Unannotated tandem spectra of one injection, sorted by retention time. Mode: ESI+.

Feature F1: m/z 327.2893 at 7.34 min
Very strong (above 60% of base peak) at m/z 325.195.
Strong (25-60%) at m/z 149.120 / 292.275 / 309.266.
Medium (5-25%) at m/z 115.110 / 123.082 / 126.094 / 135.114 / 136.117 / 155.109 / 195.106 / 195.173 / 196.177 / 292.249.

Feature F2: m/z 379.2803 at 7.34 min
Very strong (above 60% of base peak) at m/z 379.277.
Medium (5-25%) at m/z 91.057 / 95.062 / 105.064 / 121.071 / 122.067 / 171.125 / 261.205 / 303.222 / 351.229 / 363.200 / 377.246 / 377.273 / 377.323.

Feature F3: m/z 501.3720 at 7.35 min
Very strong (above 60% of base peak) at m/z 501.374.
Medium (5-25%) at m/z 93.072 / 133.084 / 139.067 / 171.106 / 189.111 / 223.128 / 227.129 / 245.138 / 261.109 / 271.224 / 341.293 / 353.225 / 466.389.

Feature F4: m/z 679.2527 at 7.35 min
Very strong (above 60% of base peak) at m/z 365.134.
Strong (25-60%) at m/z 337.102.
Medium (5-25%) at m/z 338.104 / 366.140 / 367.137.
Weak (below 5%) at m/z 677.243.

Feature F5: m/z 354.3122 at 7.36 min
Very strong (above 60% of base peak) at m/z 118.066 / 118.084 / 331.299.
Strong (25-60%) at m/z 119.095 / 120.086 / 165.132 / 197.172 / 211.157 / 252.081 / 299.200 / 333.305 / 336.242 / 338.200 / 338.301.

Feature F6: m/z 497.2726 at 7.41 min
Very strong (above 60% of base peak) at m/z 277.213 / 293.202 / 295.204 / 295.231 / 441.215 / 481.344 / 495.247.
Strong (25-60%) at m/z 91.050 / 200.141 / 207.178 / 234.079 / 296.094 / 483.343 / 495.355.

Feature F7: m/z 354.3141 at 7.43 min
Very strong (above 60% of base peak) at m/z 331.295 / 354.314.
Strong (25-60%) at m/z 329.182 / 332.298 / 336.305.
Medium (5-25%) at m/z 114.066 / 193.054 / 211.207 / 213.122 / 225.074 / 277.217 / 301.237 / 329.922 / 331.264.

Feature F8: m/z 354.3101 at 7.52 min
Very strong (above 60% of base peak) at m/z 117.068 / 131.090 / 167.091 / 195.170 / 200.173 / 319.209 / 336.300.
Strong (25-60%) at m/z 191.179 / 319.247 / 331.310 / 332.223.
Medium (5-25%) at m/z 263.227.

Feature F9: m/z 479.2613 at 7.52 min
Very strong (above 60% of base peak) at m/z 479.266.
Strong (25-60%) at m/z 423.189.
Medium (5-25%) at m/z 97.102 / 105.067 / 123.080 / 125.105 / 150.105 / 207.087 / 219.012 / 293.194 / 297.260 / 367.133 / 424.196 / 477.315.

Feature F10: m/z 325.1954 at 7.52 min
Very strong (above 60% of base peak) at m/z 325.196.
Medium (5-25%) at m/z 97.104 / 109.094 / 125.094 / 149.060 / 228.177 / 265.053 / 268.092 / 279.186 / 283.036 / 283.277 / 289.295 / 307.279 / 309.188.

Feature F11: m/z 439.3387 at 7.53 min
Very strong (above 60% of base peak) at m/z 423.357.
Strong (25-60%) at m/z 107.086 / 164.085 / 177.168 / 187.154 / 201.141 / 205.194 / 217.199 / 293.196 / 293.220 / 294.197 / 345.288 / 405.347 / 423.319.

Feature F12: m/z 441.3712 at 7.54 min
Very strong (above 60% of base peak) at m/z 441.365.
Strong (25-60%) at m/z 205.193 / 219.172 / 293.216 / 405.357 / 423.317 / 423.366 / 425.327.
Medium (5-25%) at m/z 177.164 / 191.170 / 293.195 / 294.212 / 424.349 / 424.368.

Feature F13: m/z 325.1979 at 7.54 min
Very strong (above 60% of base peak) at m/z 109.057 / 137.095 / 263.232 / 279.217.
Strong (25-60%) at m/z 127.116 / 183.063 / 203.094 / 260.204 / 289.197 / 307.292 / 309.282 / 323.266.
Medium (5-25%) at m/z 181.003 / 304.299.

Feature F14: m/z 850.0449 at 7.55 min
Very strong (above 60% of base peak) at m/z 808.003.
Strong (25-60%) at m/z 847.552 / 850.049.
Medium (5-25%) at m/z 161.133 / 250.155 / 405.337 / 408.290 / 410.298 / 471.947 / 481.275 / 675.931 / 809.018 / 811.510 / 848.500.

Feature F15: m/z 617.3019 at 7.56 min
Very strong (above 60% of base peak) at m/z 617.302.
Medium (5-25%) at m/z 179.066 / 259.030 / 269.137 / 315.093 / 615.411.
Weak (below 5%) at m/z 166.092 / 275.034 / 331.082 / 337.086 / 337.112 / 389.129 / 389.174 / 515.238.

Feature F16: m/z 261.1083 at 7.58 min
Very strong (above 60% of base peak) at m/z 261.112.
Medium (5-25%) at m/z 261.065.
Weak (below 5%) at m/z 260.138 / 261.201.

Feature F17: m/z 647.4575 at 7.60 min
Very strong (above 60% of base peak) at m/z 250.117 / 337.101.
Strong (25-60%) at m/z 207.099 / 645.429.
Medium (5-25%) at m/z 195.096 / 221.105 / 249.106 / 251.119 / 319.193 / 319.239 / 333.205 / 349.162 / 349.198 / 393.214.

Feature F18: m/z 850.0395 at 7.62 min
Very strong (above 60% of base peak) at m/z 808.002.
Strong (25-60%) at m/z 850.046.
Medium (5-25%) at m/z 543.956 / 675.987 / 695.997 / 808.981 / 809.007 / 809.993.
Weak (below 5%) at m/z 299.929 / 313.194 / 331.215 / 807.831.

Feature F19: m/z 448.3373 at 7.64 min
Very strong (above 60% of base peak) at m/z 448.339.
Medium (5-25%) at m/z 117.096 / 166.029 / 177.074 / 233.160 / 297.251 / 303.224 / 389.320 / 394.374 / 415.300 / 429.348 / 430.311 / 433.352 / 446.234.

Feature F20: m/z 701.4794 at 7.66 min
Very strong (above 60% of base peak) at m/z 701.479.
Weak (below 5%) at m/z 184.074 / 227.041 / 229.133 / 231.091 / 245.230 / 261.114 / 333.157 / 349.192 / 365.113 / 419.209 / 442.365 / 698.507 / 699.432.

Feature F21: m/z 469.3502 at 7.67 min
Very strong (above 60% of base peak) at m/z 279.229 / 453.300 / 469.353.
Strong (25-60%) at m/z 159.106 / 203.108 / 203.171 / 204.163 / 247.242 / 375.241 / 425.361 / 449.356 / 451.353 / 453.340 / 454.316.

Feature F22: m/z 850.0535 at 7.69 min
Very strong (above 60% of base peak) at m/z 807.976 / 808.015.
Strong (25-60%) at m/z 535.359 / 850.049.
Medium (5-25%) at m/z 203.011 / 250.183 / 298.205 / 308.182 / 358.958 / 476.342 / 676.001 / 808.888 / 808.961 / 847.512.

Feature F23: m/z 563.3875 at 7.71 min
Very strong (above 60% of base peak) at m/z 207.132 / 265.251 / 283.264 / 563.392.
Strong (25-60%) at m/z 165.092 / 247.244 / 267.151 / 298.140.
Medium (5-25%) at m/z 124.052 / 249.142 / 251.128 / 337.232 / 547.514 / 561.406.

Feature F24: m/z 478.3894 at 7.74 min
Very strong (above 60% of base peak) at m/z 478.389.
Strong (25-60%) at m/z 196.131.
Medium (5-25%) at m/z 112.035 / 138.061 / 159.107 / 160.104 / 166.116 / 178.115 / 185.153 / 195.101 / 199.185 / 219.092 / 283.176 / 444.352.

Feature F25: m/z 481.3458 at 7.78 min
Very strong (above 60% of base peak) at m/z 321.240 / 479.381.
Strong (25-60%) at m/z 111.052 / 171.073 / 171.095 / 195.094 / 211.140 / 228.154 / 313.066 / 433.384 / 463.352 / 465.365 / 478.321 / 479.311.

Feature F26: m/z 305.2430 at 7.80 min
Very strong (above 60% of base peak) at m/z 305.243.
Strong (25-60%) at m/z 89.024.

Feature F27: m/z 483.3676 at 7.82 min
Very strong (above 60% of base peak) at m/z 481.333 / 483.362.
Strong (25-60%) at m/z 174.118.
Medium (5-25%) at m/z 85.031 / 111.083 / 127.129 / 155.139 / 181.110 / 186.153 / 202.141 / 205.188 / 291.195 / 300.256 / 339.314.

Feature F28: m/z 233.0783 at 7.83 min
Very strong (above 60% of base peak) at m/z 233.076.
Medium (5-25%) at m/z 233.022 / 233.113 / 233.158.
Weak (below 5%) at m/z 232.984.

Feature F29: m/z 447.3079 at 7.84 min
Very strong (above 60% of base peak) at m/z 303.228.
Medium (5-25%) at m/z 167.070 / 207.178 / 259.035 / 275.200 / 303.155 / 304.233 / 401.352 / 413.353 / 431.356 / 445.166 / 445.233 / 445.334 / 447.304.

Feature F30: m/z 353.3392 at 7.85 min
Very strong (above 60% of base peak) at m/z 99.062 / 111.062 / 157.119 / 225.188 / 313.291 / 331.308.
Strong (25-60%) at m/z 163.148 / 169.115 / 227.147 / 241.089 / 261.246 / 294.250 / 313.251 / 349.240.

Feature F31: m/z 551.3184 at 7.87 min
Very strong (above 60% of base peak) at m/z 551.317.
Medium (5-25%) at m/z 451.260 / 549.357.
Weak (below 5%) at m/z 157.063 / 171.101 / 377.199 / 381.156 / 432.398 / 449.282 / 451.299 / 477.245 / 495.290 / 533.344 / 548.376.

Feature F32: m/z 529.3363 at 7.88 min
Very strong (above 60% of base peak) at m/z 339.293.
Strong (25-60%) at m/z 227.134 / 245.110 / 245.134 / 251.060 / 269.063 / 340.292 / 509.382.
Medium (5-25%) at m/z 213.046 / 229.177 / 231.184 / 325.124 / 399.196 / 485.367.

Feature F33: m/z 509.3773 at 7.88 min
Very strong (above 60% of base peak) at m/z 509.376.
Strong (25-60%) at m/z 213.148 / 227.132 / 337.273 / 507.346.
Medium (5-25%) at m/z 145.091 / 153.095 / 163.122 / 197.079 / 227.168 / 265.258 / 283.252 / 338.280 / 507.393.

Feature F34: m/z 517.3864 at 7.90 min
Very strong (above 60% of base peak) at m/z 161.142 / 207.093 / 233.159 / 273.231 / 397.295 / 485.386 / 515.351.
Strong (25-60%) at m/z 237.202 / 259.142 / 315.275 / 318.301 / 407.349 / 475.257 / 501.431.

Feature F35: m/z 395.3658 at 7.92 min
Very strong (above 60% of base peak) at m/z 395.360.
Medium (5-25%) at m/z 119.074 / 135.120 / 145.104 / 147.101 / 160.112 / 161.134 / 187.098 / 201.170 / 203.167 / 213.168 / 253.104 / 329.325 / 377.291.

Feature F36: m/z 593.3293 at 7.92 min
Very strong (above 60% of base peak) at m/z 279.233 / 293.209 / 591.471.
Strong (25-60%) at m/z 93.075 / 95.084 / 97.074 / 177.111 / 190.090 / 242.081 / 253.252 / 277.229 / 328.200 / 558.465 / 591.351.

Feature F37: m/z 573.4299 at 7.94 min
Very strong (above 60% of base peak) at m/z 573.429.
Medium (5-25%) at m/z 95.083 / 157.107 / 165.072 / 173.065 / 275.144 / 276.268 / 305.291 / 337.082 / 553.408 / 570.445 / 571.417.
Weak (below 5%) at m/z 169.111 / 255.188.

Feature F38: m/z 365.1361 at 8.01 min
Very strong (above 60% of base peak) at m/z 365.135.
Medium (5-25%) at m/z 145.103 / 147.120 / 363.287.
Weak (below 5%) at m/z 106.078 / 111.039 / 133.099 / 159.106 / 181.099 / 241.181 / 243.098 / 245.232 / 259.264 / 363.181.

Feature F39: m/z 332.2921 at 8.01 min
Very strong (above 60% of base peak) at m/z 148.993 / 150.053 / 151.084 / 287.178.

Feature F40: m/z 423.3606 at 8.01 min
Very strong (above 60% of base peak) at m/z 189.161 / 193.133 / 207.181 / 287.242 / 406.289 / 421.246 / 421.317.
Strong (25-60%) at m/z 198.978 / 229.192 / 245.241 / 252.161 / 267.211 / 319.262 / 405.364.

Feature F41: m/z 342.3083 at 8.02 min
Very strong (above 60% of base peak) at m/z 163.076.
Strong (25-60%) at m/z 265.248.
Medium (5-25%) at m/z 83.080 / 97.105 / 99.011 / 107.077 / 163.023 / 164.083 / 213.119 / 215.145 / 230.147 / 247.234 / 283.260 / 324.284.

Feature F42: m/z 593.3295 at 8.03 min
Very strong (above 60% of base peak) at m/z 593.327.
Medium (5-25%) at m/z 155.130 / 237.248 / 238.006 / 261.198 / 265.247 / 277.214 / 419.214 / 537.201 / 537.274 / 538.274 / 590.454 / 591.379 / 591.438.

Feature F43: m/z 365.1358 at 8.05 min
Very strong (above 60% of base peak) at m/z 365.135.
Medium (5-25%) at m/z 363.287.
Weak (below 5%) at m/z 107.090 / 123.106 / 125.129 / 145.109 / 147.123 / 159.048 / 159.075 / 167.134 / 172.979 / 249.048 / 273.258 / 363.225.

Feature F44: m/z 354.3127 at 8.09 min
Very strong (above 60% of base peak) at m/z 354.313.
Strong (25-60%) at m/z 131.085 / 279.233 / 331.294.
Medium (5-25%) at m/z 133.098 / 261.220 / 279.286 / 297.211 / 313.290 / 332.301 / 351.304 / 352.385.
Weak (below 5%) at m/z 309.700 / 332.359.

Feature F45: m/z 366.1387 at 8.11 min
Very strong (above 60% of base peak) at m/z 366.134.
Strong (25-60%) at m/z 131.085 / 188.154 / 219.193 / 247.241 / 264.249.
Medium (5-25%) at m/z 107.082 / 133.095 / 163.944 / 208.128 / 243.098 / 259.217 / 285.261 / 297.180.

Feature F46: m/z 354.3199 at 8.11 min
Very strong (above 60% of base peak) at m/z 97.050 / 163.095 / 331.310.
Strong (25-60%) at m/z 95.008 / 139.112 / 249.130 / 262.219 / 331.274 / 332.309.
Medium (5-25%) at m/z 205.190 / 335.329 / 354.322.

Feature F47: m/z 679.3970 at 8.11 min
Very strong (above 60% of base peak) at m/z 679.399.
Strong (25-60%) at m/z 337.105 / 365.117.
Medium (5-25%) at m/z 95.051 / 149.088 / 175.114 / 269.224 / 295.068 / 295.219 / 415.303 / 471.304 / 676.478 / 677.375 / 677.403.

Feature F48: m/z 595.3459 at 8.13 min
Very strong (above 60% of base peak) at m/z 595.338.
Medium (5-25%) at m/z 139.114 / 153.120 / 161.142 / 164.111 / 165.129 / 179.148 / 199.125 / 225.912 / 245.212 / 255.213 / 279.237 / 391.338 / 535.392.

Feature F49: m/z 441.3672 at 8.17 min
Very strong (above 60% of base peak) at m/z 441.362.
Medium (5-25%) at m/z 93.062 / 109.107 / 111.076 / 142.132 / 189.168 / 215.146 / 233.193 / 235.144 / 287.253 / 382.344 / 404.361 / 420.802 / 439.354.

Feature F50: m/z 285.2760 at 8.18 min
Very strong (above 60% of base peak) at m/z 285.272.
Medium (5-25%) at m/z 96.083 / 167.142 / 173.131 / 211.198 / 224.178 / 265.271 / 283.234.
Weak (below 5%) at m/z 283.129.

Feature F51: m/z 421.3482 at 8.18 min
Very strong (above 60% of base peak) at m/z 95.088 / 163.148 / 180.991 / 270.227.
Strong (25-60%) at m/z 120.069 / 123.124 / 193.150 / 215.124 / 229.145 / 229.197 / 241.182 / 241.226 / 321.141 / 419.297.

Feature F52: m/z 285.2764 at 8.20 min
Very strong (above 60% of base peak) at m/z 285.274.
Medium (5-25%) at m/z 85.102 / 95.051 / 97.100 / 103.082 / 107.084 / 111.077 / 117.085 / 127.149 / 143.109 / 145.119 / 171.140 / 215.199 / 267.153.

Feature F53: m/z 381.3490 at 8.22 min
Very strong (above 60% of base peak) at m/z 381.346.
Medium (5-25%) at m/z 93.064 / 95.083 / 100.075 / 109.101 / 133.100 / 147.121 / 157.000 / 159.116 / 173.131 / 199.111 / 247.234 / 275.272 / 276.260.

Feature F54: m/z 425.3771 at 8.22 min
Very strong (above 60% of base peak) at m/z 175.147 / 217.188 / 407.359.
Strong (25-60%) at m/z 97.098 / 125.059 / 143.071 / 161.135 / 203.187 / 205.194 / 207.172 / 218.201 / 243.185 / 409.339 / 423.337.

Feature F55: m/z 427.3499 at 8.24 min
Very strong (above 60% of base peak) at m/z 427.352.
Strong (25-60%) at m/z 425.375.
Medium (5-25%) at m/z 95.086 / 97.063 / 125.056 / 135.123 / 143.070 / 144.062 / 161.126 / 175.115 / 189.168 / 207.173 / 407.366 / 425.303.

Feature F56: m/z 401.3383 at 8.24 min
Very strong (above 60% of base peak) at m/z 401.336.
Strong (25-60%) at m/z 399.296.
Medium (5-25%) at m/z 149.136 / 167.151 / 173.127 / 179.111 / 183.174 / 213.118 / 216.114 / 230.153 / 232.158 / 257.178 / 383.323 / 399.375.

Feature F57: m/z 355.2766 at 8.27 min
Very strong (above 60% of base peak) at m/z 355.277.
Medium (5-25%) at m/z 127.112 / 209.110 / 233.222 / 267.267 / 284.249 / 313.239 / 319.301 / 331.305 / 332.281 / 353.341.
Weak (below 5%) at m/z 148.130.

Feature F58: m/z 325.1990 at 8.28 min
Very strong (above 60% of base peak) at m/z 325.196.
Strong (25-60%) at m/z 85.025 / 261.199.
Medium (5-25%) at m/z 125.094 / 203.145 / 241.197 / 268.285 / 269.106 / 285.035.

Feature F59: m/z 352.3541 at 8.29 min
Very strong (above 60% of base peak) at m/z 352.357.
Medium (5-25%) at m/z 170.160 / 240.214.
Weak (below 5%) at m/z 109.104 / 111.114 / 153.119 / 155.072 / 156.134 / 165.150 / 184.185 / 198.189 / 212.196 / 240.241 / 257.270.

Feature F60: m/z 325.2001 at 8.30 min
Very strong (above 60% of base peak) at m/z 325.198.
Medium (5-25%) at m/z 145.047 / 213.160 / 229.188 / 263.229 / 267.262 / 268.187 / 271.192 / 307.272 / 323.168.

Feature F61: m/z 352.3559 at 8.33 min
Very strong (above 60% of base peak) at m/z 352.352.
Medium (5-25%) at m/z 155.179 / 163.144 / 191.994 / 198.163 / 198.187 / 213.168 / 273.125 / 310.350.
Weak (below 5%) at m/z 169.183 / 173.135 / 235.244 / 303.814 / 331.916.

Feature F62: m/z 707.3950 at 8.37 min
Very strong (above 60% of base peak) at m/z 117.086 / 157.127 / 365.133 / 705.480 / 705.554.
Strong (25-60%) at m/z 175.131 / 290.203 / 309.220 / 321.243 / 367.262 / 412.309 / 449.174 / 505.270 / 705.363.

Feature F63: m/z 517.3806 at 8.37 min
Very strong (above 60% of base peak) at m/z 517.378.
Medium (5-25%) at m/z 96.058 / 128.061 / 133.122 / 143.109 / 193.121 / 195.058 / 222.160 / 237.154 / 296.130 / 296.269 / 333.283 / 481.393 / 515.382.

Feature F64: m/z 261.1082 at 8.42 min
Very strong (above 60% of base peak) at m/z 261.106.
Medium (5-25%) at m/z 206.117.

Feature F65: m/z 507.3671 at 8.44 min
Very strong (above 60% of base peak) at m/z 507.363.
Medium (5-25%) at m/z 135.120 / 173.108 / 183.140 / 227.099 / 227.132 / 240.140 / 297.281 / 311.263 / 384.351 / 390.237 / 467.349 / 469.286 / 491.339.

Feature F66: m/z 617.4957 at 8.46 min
Very strong (above 60% of base peak) at m/z 319.221 / 615.461.
Strong (25-60%) at m/z 615.418.
Medium (5-25%) at m/z 209.191 / 220.093 / 232.214 / 237.164 / 283.178 / 320.240 / 321.227 / 330.145 / 335.228 / 457.404 / 599.450.

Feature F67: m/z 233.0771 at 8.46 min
Very strong (above 60% of base peak) at m/z 233.079.
Medium (5-25%) at m/z 162.286.

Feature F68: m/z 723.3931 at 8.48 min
Very strong (above 60% of base peak) at m/z 723.390.
Medium (5-25%) at m/z 121.063 / 236.143 / 325.311 / 555.194 / 555.227 / 611.246 / 667.315 / 720.424 / 721.410 / 721.515.
Weak (below 5%) at m/z 280.086 / 292.190 / 692.396.

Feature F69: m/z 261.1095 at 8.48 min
Very strong (above 60% of base peak) at m/z 261.108.
Medium (5-25%) at m/z 139.494.
Weak (below 5%) at m/z 141.660.

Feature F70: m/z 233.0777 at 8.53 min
Very strong (above 60% of base peak) at m/z 233.081.
Weak (below 5%) at m/z 185.571.

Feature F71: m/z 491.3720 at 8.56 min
Very strong (above 60% of base peak) at m/z 489.365.
Strong (25-60%) at m/z 89.059 / 98.105 / 133.097 / 151.087 / 266.216 / 279.237 / 295.156 / 307.217 / 336.292 / 430.320 / 451.346 / 489.279 / 489.316.

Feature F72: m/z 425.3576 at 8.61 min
Very strong (above 60% of base peak) at m/z 425.355.
Medium (5-25%) at m/z 109.104 / 133.097 / 147.067 / 162.981 / 171.117 / 180.991 / 187.100 / 187.142 / 200.240 / 205.191 / 271.309 / 367.191 / 423.354.

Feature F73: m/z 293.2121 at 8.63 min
Very strong (above 60% of base peak) at m/z 153.056 / 177.131 / 189.118 / 217.194 / 257.880 / 275.179.
Strong (25-60%) at m/z 121.097 / 277.220.

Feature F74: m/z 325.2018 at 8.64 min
Very strong (above 60% of base peak) at m/z 88.079 / 149.102 / 227.086.
Strong (25-60%) at m/z 214.223.

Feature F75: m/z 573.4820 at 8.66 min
Very strong (above 60% of base peak) at m/z 573.487.
Strong (25-60%) at m/z 293.204 / 295.230 / 317.172 / 571.453.
Medium (5-25%) at m/z 109.103 / 110.106 / 179.131 / 255.210 / 293.009 / 364.240 / 493.301 / 570.398 / 571.407.

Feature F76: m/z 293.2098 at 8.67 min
Very strong (above 60% of base peak) at m/z 293.208.
Strong (25-60%) at m/z 107.050 / 189.103.
Medium (5-25%) at m/z 127.113 / 190.122 / 201.152 / 205.134 / 223.085 / 223.135 / 241.189 / 259.156 / 275.209 / 277.203 / 277.232.

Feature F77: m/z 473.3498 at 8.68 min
Very strong (above 60% of base peak) at m/z 97.090 / 165.169 / 190.114 / 197.113 / 201.071 / 411.326 / 412.364 / 471.316.
Strong (25-60%) at m/z 197.010 / 229.794 / 266.234 / 271.206 / 323.314 / 391.276.

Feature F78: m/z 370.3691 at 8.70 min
Very strong (above 60% of base peak) at m/z 139.102 / 254.287 / 268.186 / 268.946 / 309.269 / 343.383 / 351.279 / 353.336 / 368.337 / 368.363.
Strong (25-60%) at m/z 368.293.
Medium (5-25%) at m/z 213.144 / 324.311.

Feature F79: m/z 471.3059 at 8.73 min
Very strong (above 60% of base peak) at m/z 471.305.
Medium (5-25%) at m/z 111.119 / 157.096 / 191.180 / 193.069 / 213.149 / 241.245 / 243.110 / 258.155 / 297.274 / 312.290 / 412.345 / 413.336 / 469.351.

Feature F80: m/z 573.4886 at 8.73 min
Very strong (above 60% of base peak) at m/z 317.173.
Medium (5-25%) at m/z 137.104 / 189.110 / 257.180 / 279.204 / 295.241 / 296.252 / 318.182 / 337.107 / 384.341 / 447.348 / 494.475 / 558.368 / 571.332.

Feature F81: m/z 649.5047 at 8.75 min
Very strong (above 60% of base peak) at m/z 337.101 / 649.499.
Strong (25-60%) at m/z 647.504.
Medium (5-25%) at m/z 145.103 / 187.144 / 231.171 / 239.182 / 256.206 / 267.220 / 337.051 / 339.111 / 631.491 / 646.500 / 647.372.

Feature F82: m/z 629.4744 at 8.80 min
Very strong (above 60% of base peak) at m/z 629.471.
Strong (25-60%) at m/z 627.476.
Medium (5-25%) at m/z 95.072 / 151.150 / 199.101 / 207.111 / 211.149 / 216.128 / 233.157 / 353.275 / 371.183 / 586.383 / 627.360 / 627.399.

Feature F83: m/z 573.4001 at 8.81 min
Very strong (above 60% of base peak) at m/z 319.188 / 573.409.
Strong (25-60%) at m/z 132.085 / 151.118 / 183.103 / 215.094 / 291.192 / 293.218 / 317.172 / 337.113 / 365.136 / 383.334 / 536.492 / 571.401.

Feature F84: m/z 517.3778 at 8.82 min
Very strong (above 60% of base peak) at m/z 517.380.
Strong (25-60%) at m/z 233.114 / 235.127 / 251.129 / 261.122 / 515.467.
Medium (5-25%) at m/z 231.101 / 234.075 / 234.101 / 248.141 / 379.245 / 411.320 / 514.471 / 515.405.

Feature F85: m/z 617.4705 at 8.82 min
Very strong (above 60% of base peak) at m/z 617.469.
Medium (5-25%) at m/z 99.083 / 177.123 / 195.089 / 205.121 / 297.287 / 319.223 / 321.238 / 321.278 / 335.210 / 336.228 / 614.448 / 615.418 / 615.464.

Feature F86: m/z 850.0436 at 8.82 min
Very strong (above 60% of base peak) at m/z 807.955 / 808.005.
Strong (25-60%) at m/z 809.000.
Medium (5-25%) at m/z 159.146 / 183.149 / 272.915 / 355.011 / 431.940 / 563.970 / 583.961 / 584.011 / 675.977 / 686.584 / 809.965.

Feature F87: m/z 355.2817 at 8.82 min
Very strong (above 60% of base peak) at m/z 355.278.
Medium (5-25%) at m/z 205.132 / 241.147 / 241.179 / 253.885 / 279.821 / 321.208 / 336.222 / 353.163.
Weak (below 5%) at m/z 353.288.

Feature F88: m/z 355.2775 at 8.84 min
Very strong (above 60% of base peak) at m/z 355.280.
Medium (5-25%) at m/z 97.098 / 109.091 / 213.166 / 299.242 / 337.297 / 353.246.

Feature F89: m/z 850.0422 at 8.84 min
Very strong (above 60% of base peak) at m/z 807.997.
Strong (25-60%) at m/z 850.044.
Medium (5-25%) at m/z 81.018 / 337.012 / 337.089 / 502.293 / 523.959 / 538.387 / 543.958 / 675.976 / 732.482 / 808.996 / 847.536 / 847.608.

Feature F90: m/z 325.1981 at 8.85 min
Very strong (above 60% of base peak) at m/z 325.198.
Medium (5-25%) at m/z 137.005 / 183.120 / 222.046 / 249.109 / 267.274 / 322.205 / 323.241.

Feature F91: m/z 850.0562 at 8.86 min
Very strong (above 60% of base peak) at m/z 807.989 / 808.008.
Strong (25-60%) at m/z 675.982 / 676.979 / 809.003 / 847.583.
Medium (5-25%) at m/z 189.114 / 243.200 / 319.950 / 324.203 / 563.364 / 617.425 / 808.942 / 850.050.

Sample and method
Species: Homo sapiens
Acquired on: maXis
Sample: treatment: decomposition of donor body outdoors; extract: 80% methanol; material: skin swab; method: reverse phase C18, positive ESI, maXis II; clinical group: deceased
Study: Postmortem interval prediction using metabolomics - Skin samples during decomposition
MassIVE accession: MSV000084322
